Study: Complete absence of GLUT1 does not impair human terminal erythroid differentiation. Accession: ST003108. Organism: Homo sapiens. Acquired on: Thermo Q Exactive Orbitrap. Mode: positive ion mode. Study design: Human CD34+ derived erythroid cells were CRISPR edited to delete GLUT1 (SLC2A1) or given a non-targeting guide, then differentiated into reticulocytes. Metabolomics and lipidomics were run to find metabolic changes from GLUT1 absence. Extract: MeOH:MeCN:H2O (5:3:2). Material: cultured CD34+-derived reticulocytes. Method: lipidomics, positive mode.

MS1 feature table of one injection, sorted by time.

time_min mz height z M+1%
2.38 507.4160 1.7e5 - -
2.42 860.5997 4.0e5 1 48
2.42 814.5579 2.4e5 1 50
2.42 415.3564 1.8e5 - -
2.42 336.3258 1.6e5 - -
2.42 399.3256 1.6e5 - -
2.44 391.2836 1.0e8 1 27
2.44 149.0231 2.2e7 1 9
2.44 449.3367 2.0e7 1 28
2.44 413.2655 1.2e7 1 26
2.44 279.1587 9.9e6 1 17
2.44 209.0806 8.1e6 1 12
2.44 191.0700 7.6e6 1 12
2.44 429.2396 4.6e6 1 27
2.44 478.3885 4.5e6 1 33
2.44 167.0336 4.3e6 1 8
2.44 436.3416 2.0e6 1 29
2.44 492.4043 1.0e6 1 30
2.44 261.1482 9.7e5 - -
2.44 251.1274 7.1e5 1 15
2.44 190.0496 5.8e5 - -
2.44 464.3720 5.2e5 - -
2.44 770.5314 4.0e5 1 51
2.44 403.3576 4.0e5 - -
2.44 418.3670 3.9e5 - -
2.44 521.4310 3.1e5 - -
2.44 744.5518 2.9e5 1 45
2.44 139.0388 2.8e5 - -
2.44 802.5573 2.8e5 - -
2.44 463.3774 2.7e5 - -
2.44 760.5470 2.6e5 - -
2.44 810.5273 2.4e5 1 53
2.44 495.2690 2.1e5 - -
2.44 530.3811 1.6e5 - -
2.44 443.3875 1.6e5 - -
2.44 754.5369 1.5e5 - -
2.44 365.3202 1.5e5 - -
2.46 818.5889 8.8e6 1 51
2.46 774.5627 4.6e6 1 45
2.46 371.3152 3.4e6 1 25
2.46 383.3304 3.0e6 1 30
2.46 756.5522 7.5e5 1 47
2.46 840.5718 5.0e5 1 50
2.46 259.1901 3.2e5 - -
2.46 388.3418 2.7e5 - -
2.46 758.5313 2.1e5 1 47
2.46 842.5886 2.0e5 1 43
2.46 876.6417 1.6e5 - -
2.49 772.5476 3.8e6 1 48
2.49 636.4591 1.1e6 1 37
2.49 702.2126 5.7e5 1 65
2.49 368.4249 3.3e5 - -
2.49 429.3686 2.7e5 - -
2.49 1033.7645 2.5e5 1 81
2.49 1008.6575 1.7e5 - -
2.49 399.3464 1.5e5 - -
2.51 816.5735 1.2e6 1 47
2.51 991.6605 7.6e5 1 66
2.51 950.6338 7.3e5 1 61
2.51 796.5463 3.7e5 1 45
2.51 742.5370 3.1e5 - -
2.51 312.3258 2.0e5 - -
2.55 844.6047 2.5e5 1 56
2.55 361.2735 2.3e5 1 25
2.55 734.5324 1.7e5 - -
2.55 836.5433 1.6e5 - -
2.57 338.3415 7.3e6 1 24
2.57 650.4751 2.7e6 1 38
2.57 673.5275 3.7e5 - -
2.57 758.5680 3.0e5 1 45
2.57 788.5783 2.8e5 1 48
2.57 396.3947 2.1e5 - -
2.57 337.2735 1.5e5 - -
2.59 1006.6607 3.6e5 1 70
2.59 786.5631 1.8e5 1 50
2.62 419.3153 1.5e6 1 28
2.62 798.5631 7.3e5 1 54
2.62 477.3688 4.8e5 1 30
2.62 838.5589 1.9e5 1 57
2.62 441.2973 1.5e5 - -
2.62 387.2892 1.5e5 1 25
2.64 802.5943 1.9e6 1 49
2.64 784.5839 3.2e5 1 42
2.64 520.4360 2.5e5 - -
2.64 824.5781 2.0e5 1 51
2.66 934.6391 7.2e6 1 61
2.66 975.6655 4.4e6 1 64
2.66 800.5789 1.3e6 1 45
2.66 834.5270 3.2e5 - -
2.66 864.5737 2.1e5 1 52
2.68 860.5425 4.8e5 - -
2.68 366.3730 3.8e5 1 27
2.68 433.3311 3.2e5 1 28
2.70 675.5431 7.2e6 1 42
2.70 810.5272 1.4e6 1 50
2.73 701.5587 7.9e6 1 45
2.75 429.3726 3.8e6 - -
2.75 778.5373 6.0e5 1 47
2.75 723.4872 2.1e5 1 48
2.75 704.5218 1.7e5 - -
